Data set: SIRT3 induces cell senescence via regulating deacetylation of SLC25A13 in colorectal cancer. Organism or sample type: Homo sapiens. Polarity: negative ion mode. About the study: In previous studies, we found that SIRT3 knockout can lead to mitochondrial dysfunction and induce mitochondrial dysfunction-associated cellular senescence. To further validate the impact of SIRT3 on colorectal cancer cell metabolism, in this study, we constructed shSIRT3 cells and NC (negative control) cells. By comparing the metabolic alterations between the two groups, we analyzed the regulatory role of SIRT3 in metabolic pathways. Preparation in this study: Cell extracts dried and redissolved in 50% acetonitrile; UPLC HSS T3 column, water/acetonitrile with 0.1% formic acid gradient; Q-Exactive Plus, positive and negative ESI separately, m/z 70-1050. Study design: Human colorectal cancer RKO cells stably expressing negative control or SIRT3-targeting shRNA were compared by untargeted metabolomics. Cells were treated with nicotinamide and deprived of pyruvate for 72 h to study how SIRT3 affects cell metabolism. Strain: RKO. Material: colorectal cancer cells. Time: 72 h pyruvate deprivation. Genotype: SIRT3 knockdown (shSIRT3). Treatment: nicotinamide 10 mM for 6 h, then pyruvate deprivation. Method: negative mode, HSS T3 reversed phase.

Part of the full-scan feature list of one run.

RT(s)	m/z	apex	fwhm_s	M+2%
64	292.857	3.0e5	10	-
64	572.761	2.9e5	8	-
65	328.079	2.1e6	5	-
65	197.021	6.6e5	17	-
65	154.973	6.5e5	11	-
65	259.970	5.6e5	10	-
65	322.884	5.4e5	11	-
65	472.740	5.3e5	7	-
65	261.804	5.1e5	6	-
65	412.784	4.9e5	8	-
65	241.011	4.8e5	9	-
65	273.001	4.8e5	7	-
65	408.774	4.6e5	9	-
65	446.884	4.5e5	7	-
65	244.940	4.2e5	11	-
65	350.061	3.9e5	5	-
65	576.802	3.9e5	4	-
65	226.815	3.8e5	6	-
65	181.964	3.8e5	6	-
65	303.001	3.3e5	4	-
65	470.743	3.2e5	7	-
65	278.857	3.2e5	7	-
65	468.777	3.2e5	6	-
65	216.035	3.1e5	13	-
65	357.946	3.0e5	7	-
65	476.956	2.9e5	9	-
65	376.935	2.8e5	11	-
66	264.925	1.4e6	20	-
66	282.961	7.1e5	11	-
66	346.774	6.8e5	10	-
66	190.016	6.7e5	5	-
66	384.884	6.4e5	11	-
66	446.717	5.5e5	8	-
66	410.922	4.9e5	8	-
66	402.920	4.8e5	11	-
66	358.031	4.2e5	12	-
66	412.737	4.1e5	5	-
66	296.868	4.1e5	9	-
66	347.823	3.8e5	6	-
66	176.835	3.7e5	10	-
66	210.953	3.6e5	7	-
66	317.928	3.6e5	9	-
66	275.870	3.4e5	7	-
66	406.729	3.2e5	10	-
66	199.018	3.0e5	5	-
66	78.917	3.0e5	7	-
66	218.931	2.8e5	7	-
66	211.873	2.3e5	23	-
66	326.925	1.6e6	11	-
66	336.049	1.6e6	12	-
66	242.943	1.3e6	12	-
66	424.902	6.8e5	9	-
66	94.921	4.3e5	11	-
66	290.813	2.6e5	13	-
66	406.928	2.5e5	11	-
67	448.016	2.0e6	18	-
67	273.873	9.7e5	11	-
67	224.838	3.9e5	22	-
67	384.717	3.6e5	13	-
67	625.932	2.7e5	8	-
67	388.917	2.1e5	7	-
68	308.977	8.9e5	36	-
68	524.010	6.4e5	8	-
68	366.030	4.3e5	19	-
68	507.971	3.3e5	8	-
68	342.800	2.7e5	13	-
68	309.849	2.3e5	7	-
69	404.052	2.3e6	22	-
69	567.974	6.4e5	11	-
69	286.933	4.9e5	12	-
69	308.915	4.2e5	14	-
69	284.841	4.0e5	10	-
69	330.752	3.3e5	9	-
69	316.025	2.7e5	14	-
70	505.974	8.4e5	17	-
70	545.993	7.1e5	14	-
70	443.974	6.8e5	24	-
70	224.932	3.7e5	15	-
70	223.830	3.6e5	20	-
70	565.929	2.9e5	8	-
70	422.876	2.7e5	6	-
71	386.016	2.0e6	26	-
71	164.838	8.0e5	22	-
71	492.068	4.0e5	10	-
71	563.932	3.1e5	14	-
71	418.928	3.1e5	17	-
71	501.932	2.8e5	16	-
71	199.794	2.7e5	18	-
71	449.019	2.7e5	14	-
71	271.999	2.2e5	11	-
71	226.948	2.2e5	11	-
71	255.928	2.0e5	6	-
71	561.888	1.9e5	10	-
72	388.012	8.1e5	23	-
72	222.841	5.9e5	29	-
72	240.917	4.5e5	10	-
72	175.023	3.8e5	11	-
72	298.876	2.4e5	6	-
72	306.057	2.4e5	9	-
72	401.989	2.2e5	7	-
72	341.792	2.1e5	5	-
73	105.017	1.9e6	13	-
73	445.971	7.3e5	19	-
73	503.930	3.4e5	14	-
73	343.090	2.4e5	12	-
73	319.810	2.0e5	5	-
73	188.955	2.0e5	12	-
74	197.816	4.5e5	16	-
74	197.718	2.0e5	11	-
74	454.065	1.9e5	8	-
75	221.833	6.0e5	28	-
75	458.946	3.7e5	19	-
75	325.043	3.1e5	7	-
75	188.864	2.4e5	19	-
75	220.796	2.2e5	16	-
76	405.055	3.1e5	20	-
76	159.843	2.5e5	11	-
76	338.007	2.2e5	8	-
76	137.034	1.9e5	10	-
77	376.046	7.0e5	15	-
77	187.872	1.9e5	9	-
78	231.061	7.9e5	20	-
78	467.713	6.5e5	10	-
78	162.018	3.9e5	20	-
78	474.057	2.1e5	11	-
78	283.901	2.0e5	17	-
78	372.931	2.0e5	9	-
78	101.023	1.4e6	14	-
78	364.034	9.9e5	26	-
78	118.997	5.3e5	22	-
78	217.864	4.6e5	14	-
78	119.033	4.4e5	35	-
78	95.023	2.9e5	16	-
78	230.990	2.6e5	10	-
78	182.021	2.5e5	15	-
78	103.002	2.4e5	9	-
78	195.802	2.2e5	9	-
78	473.704	2.0e5	10	-
78	76.010	1.9e5	10	-
79	469.710	7.1e5	11	-
79	339.991	5.9e5	31	-
79	208.945	3.1e5	13	-
79	199.000	1.9e5	15	-
80	215.867	6.5e5	15	-
80	471.707	4.7e5	10	-
80	465.717	3.3e5	9	-
81	190.971	1.8e6	9	-
81	90.026	9.4e5	6	-
81	212.953	7.0e5	9	-
81	192.968	5.1e5	10	-
81	179.840	4.0e5	20	-
81	462.078	3.9e5	7	-
81	270.912	3.7e5	7	-
81	225.896	3.5e5	12	-
81	248.930	3.3e5	13	-
81	214.950	3.0e5	7	-
81	289.017	2.8e5	6	-
81	484.060	2.4e5	9	-
81	575.104	2.2e5	7	-
81	453.929	2.0e5	21	-
82	360.969	1.5e6	32	-
82	209.832	8.3e5	20	-
82	177.843	4.3e5	20	-
82	257.878	4.0e5	7	-
82	170.942	3.6e5	7	-
82	340.991	2.6e5	16	-
82	344.031	2.6e5	28	-
82	259.875	2.3e5	7	-
82	197.901	2.3e5	9	-
82	201.000	2.0e5	7	-
83	112.988	6.0e5	11	-
83	221.901	5.8e5	32	-
83	420.020	5.5e5	8	-
83	399.008	5.5e5	24	-
83	442.002	3.6e5	10	-
83	210.961	2.5e5	6	-
83	223.898	2.4e5	21	-
83	248.076	2.1e5	14	-
83	212.031	2.1e5	10	-
83	437.960	2.0e5	7	-
84	380.002	1.1e6	8	-
84	429.056	8.6e5	7	-
84	368.998	6.6e5	31	-
84	186.963	4.2e5	24	-
84	381.998	4.1e5	8	-
84	442.986	2.9e5	11	-
84	222.914	2.3e5	15	-
84	180.971	2.0e5	7	-
85	226.977	1.9e6	8	-
85	273.826	6.4e5	7	-
85	275.823	5.9e5	7	-
85	136.963	5.4e5	13	-
85	427.003	4.7e5	30	-
85	380.014	4.3e5	18	-
85	112.944	3.9e5	9	-
85	247.092	2.8e5	10	-
85	635.140	2.5e5	6	-
85	613.138	2.4e5	13	-
85	342.058	2.3e5	15	-
85	245.027	2.1e5	5	-
